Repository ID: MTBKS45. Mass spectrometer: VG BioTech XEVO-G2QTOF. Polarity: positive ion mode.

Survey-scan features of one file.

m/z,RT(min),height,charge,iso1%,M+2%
161.080,3.57,6.9e2,1,15,-
238.074,3.58,7.5e2,-,-,-
533.003,3.58,4.1e2,-,-,-
219.061,3.58,5.3e2,-,-,-
400.127,3.58,4.3e2,-,-,-
156.965,3.58,4.1e2,-,-,-
202.076,3.58,3.6e2,-,-,-
400.120,3.59,4.6e2,-,-,-
112.019,3.60,7.8e2,-,-,-
219.058,3.60,3.4e2,-,-,-
207.137,3.61,4.8e2,-,-,-
207.067,3.61,4.1e2,-,-,-
96.961,3.61,4.0e2,-,-,-
215.073,3.63,3.6e2,-,-,-
171.992,3.63,7.5e2,-,-,-
207.139,3.63,3.9e2,-,-,-
89.503,3.64,4.0e2,-,-,-
207.067,3.64,6.2e2,-,-,-
173.133,3.64,5.8e2,-,-,-
89.508,3.64,6.4e2,-,-,-
207.065,3.64,6.4e2,-,-,-
442.133,3.64,3.9e2,-,-,-
184.987,3.64,4.7e2,-,-,-
334.220,3.64,3.6e2,-,-,-
227.165,3.65,3.9e2,-,-,-
159.964,3.67,4.0e2,-,-,-
209.047,3.68,3.9e2,-,-,-
191.146,3.68,6.3e2,-,-,-
96.960,3.68,3.4e2,-,-,-
326.064,3.68,4.5e2,-,-,-
209.042,3.68,4.1e2,-,-,-
89.504,3.69,4.7e2,-,-,-
96.961,3.69,3.7e2,-,-,-
345.144,3.70,6.7e2,1,37,-
169.977,3.70,6.0e2,1,20,-
104.036,3.70,4.2e2,-,-,-
218.104,3.71,5.3e2,-,-,-
173.101,3.71,4.5e2,-,-,-
96.959,3.72,3.4e2,-,-,-
111.986,3.72,3.4e2,-,-,-
171.151,3.73,3.9e2,-,-,-
199.985,3.73,3.9e2,-,-,-
236.182,3.73,3.5e2,-,-,-
156.967,3.73,5.0e2,-,-,-
154.991,3.73,5.1e2,-,-,-
109.026,3.74,3.8e2,-,-,-
340.160,3.74,4.0e2,-,-,-
162.056,3.74,4.6e2,-,-,-
158.004,3.75,5.0e2,-,-,-
325.060,3.75,4.9e2,-,-,-
207.065,3.75,4.0e2,-,-,-
171.149,3.75,4.1e2,-,-,-
376.045,3.76,3.5e2,-,-,-
159.965,3.76,4.0e2,-,-,-
184.987,3.76,3.9e2,-,-,-
345.115,3.76,7.9e2,1,28,-
109.029,3.77,3.9e2,-,-,-
377.052,3.77,3.7e2,-,-,-
417.076,3.77,5.0e2,1,44,-
361.089,3.77,3.7e2,-,-,-
172.094,3.77,3.5e2,-,-,-
340.159,3.77,7.7e2,-,-,-
89.507,3.77,5.9e2,-,-,-
169.980,3.78,4.3e2,-,-,-
154.991,3.78,4.4e2,-,-,-
340.164,3.79,4.3e2,-,-,-
171.994,3.79,6.0e2,-,-,-
231.054,3.80,4.5e2,-,-,-
90.506,3.80,4.6e2,-,-,-
154.993,3.80,3.9e2,-,-,-
351.157,3.81,3.6e2,-,-,-
111.524,3.81,3.8e2,-,-,-
96.962,3.81,4.5e2,-,-,-
172.097,3.82,3.4e2,-,-,-
159.963,3.83,3.9e2,-,-,-
359.123,3.83,3.6e2,-,-,-
156.967,3.83,3.9e2,-,-,-
199.989,3.84,4.8e2,-,-,-
207.142,3.84,4.7e2,-,-,-
158.004,3.84,5.9e2,-,-,-
207.139,3.84,4.3e2,-,-,-
219.101,3.85,4.7e2,-,-,-
111.985,3.85,3.4e2,-,-,-
156.970,3.86,5.2e2,-,-,-
137.988,3.87,4.6e2,-,-,-
154.992,3.87,5.6e2,-,-,-
169.978,3.88,7.9e2,-,-,-
96.962,3.89,4.8e2,-,-,-
90.507,3.89,4.4e2,-,-,-
89.509,3.90,4.1e2,-,-,-
159.962,3.90,3.5e2,-,-,-
110.523,3.90,3.6e2,-,-,-
145.930,3.92,3.5e2,-,-,-
184.988,3.94,5.2e2,-,-,-
158.002,3.95,5.8e2,-,-,-
156.967,3.95,5.0e2,-,-,-
159.965,3.95,3.9e2,-,-,-
171.150,3.95,4.1e2,-,-,-
113.965,3.96,6.2e2,-,-,-
98.513,3.96,4.1e2,-,-,-
528.051,3.96,3.5e2,-,-,-
632.084,3.97,4.7e2,1,31,-
287.057,3.97,4.3e2,-,-,-
158.004,3.97,6.5e2,-,-,-
164.072,3.98,5.5e2,-,-,-
581.184,3.98,5.0e2,-,-,-
199.989,3.99,5.1e2,-,-,-
207.137,3.99,4.7e2,-,-,-
90.505,4.00,3.6e2,-,-,-
110.521,4.00,3.4e2,-,-,-
89.508,4.01,7.5e2,-,-,-
96.962,4.01,4.3e2,-,-,-
171.997,4.01,4.1e2,-,-,-
171.150,4.01,3.4e2,-,-,-
182.965,4.01,3.4e2,1,21,-
358.145,4.01,3.4e2,-,-,-
503.190,4.02,3.3e2,-,-,-
207.141,4.02,4.4e2,-,-,-
580.177,4.02,3.8e2,-,-,-
147.041,4.02,4.9e2,-,-,-
154.991,4.03,6.0e2,-,-,-
147.045,4.03,7.4e2,-,-,-
169.978,4.04,6.7e2,-,-,-
184.987,4.04,4.2e2,-,-,-
110.522,4.04,4.1e2,-,-,-
98.513,4.04,4.4e2,-,-,-
158.001,4.05,5.0e2,-,-,-
154.994,4.05,5.2e2,-,-,-
139.987,4.05,3.5e2,-,-,-
182.082,4.05,7.4e2,-,-,-
158.003,4.07,6.5e2,-,-,-
154.992,4.07,5.0e2,-,-,-
171.994,4.07,6.5e2,-,-,-
89.509,4.07,4.6e2,-,-,-
199.989,4.08,4.2e2,-,-,-
195.150,4.09,5.3e2,-,-,-
206.082,4.09,3.5e2,-,-,-
156.967,4.09,4.9e2,-,-,-
154.989,4.10,3.4e2,-,-,-
137.988,4.11,3.5e2,-,-,-
160.076,4.11,8.0e2,-,-,-
113.964,4.11,6.2e2,-,-,-
219.103,4.12,4.2e2,-,-,-
89.507,4.12,5.2e2,-,-,-
184.986,4.12,4.7e2,-,-,-
160.079,4.13,6.1e2,-,-,-
175.146,4.13,4.1e2,-,-,-
160.076,4.13,4.2e2,-,-,-
182.988,4.14,5.3e2,-,-,-
159.964,4.14,4.9e2,-,-,-
158.005,4.15,6.5e2,-,-,-
89.509,4.15,3.3e2,-,-,-
199.987,4.16,4.1e2,-,-,-
191.144,4.16,3.4e2,-,-,-
209.154,4.16,3.8e2,-,-,-
512.209,4.19,4.2e2,-,-,-
189.128,4.19,3.4e2,-,-,-
156.968,4.20,4.7e2,-,-,-
158.003,4.20,5.3e2,-,-,-
90.506,4.20,4.6e2,-,-,-
159.963,4.21,4.6e2,-,-,-
111.985,4.21,3.4e2,-,-,-
154.990,4.22,5.6e2,-,-,-
209.157,4.22,4.4e2,-,-,-
154.994,4.22,4.4e2,-,-,-
356.120,4.22,4.2e2,-,-,-
199.989,4.23,4.4e2,-,-,-
96.962,4.23,3.6e2,-,-,-
209.155,4.23,7.6e2,-,-,-
287.138,4.24,3.5e2,-,-,-
113.964,4.24,5.6e2,-,-,-
231.973,4.24,4.4e2,-,-,-
287.142,4.24,3.4e2,-,-,-
913.354,4.24,6.1e2,-,-,-
367.010,4.24,3.3e2,-,-,-
224.068,4.25,3.5e2,-,-,-
412.010,4.25,5.6e2,-,-,-
914.347,4.25,3.3e2,-,-,-
233.973,4.25,3.9e2,-,-,-
116.071,4.25,8.1e2,-,-,-
226.080,4.25,7.7e2,1,16,-
575.277,4.25,6.6e2,1,22,-
206.061,4.25,4.1e2,-,-,-
209.045,4.25,4.7e2,1,19,-
734.081,4.26,5.4e2,-,-,-
1415.244,4.26,4.1e2,1,71,-
1076.166,4.26,6.7e2,1,69,-
231.061,4.26,4.6e2,-,-,-
393.043,4.26,3.7e2,-,-,-
379.034,4.26,3.3e2,-,-,-
355.067,4.26,6.5e2,-,-,-
412.014,4.26,5.0e2,-,-,-
1074.166,4.26,4.4e2,-,-,-
435.026,4.26,4.2e2,-,-,-
326.062,4.26,4.1e2,-,-,-
737.088,4.26,3.7e2,-,-,-
436.033,4.26,7.8e2,-,-,-
119.050,4.26,4.3e2,-,-,-
545.133,4.26,5.2e2,-,-,-
391.067,4.26,5.2e2,-,-,-
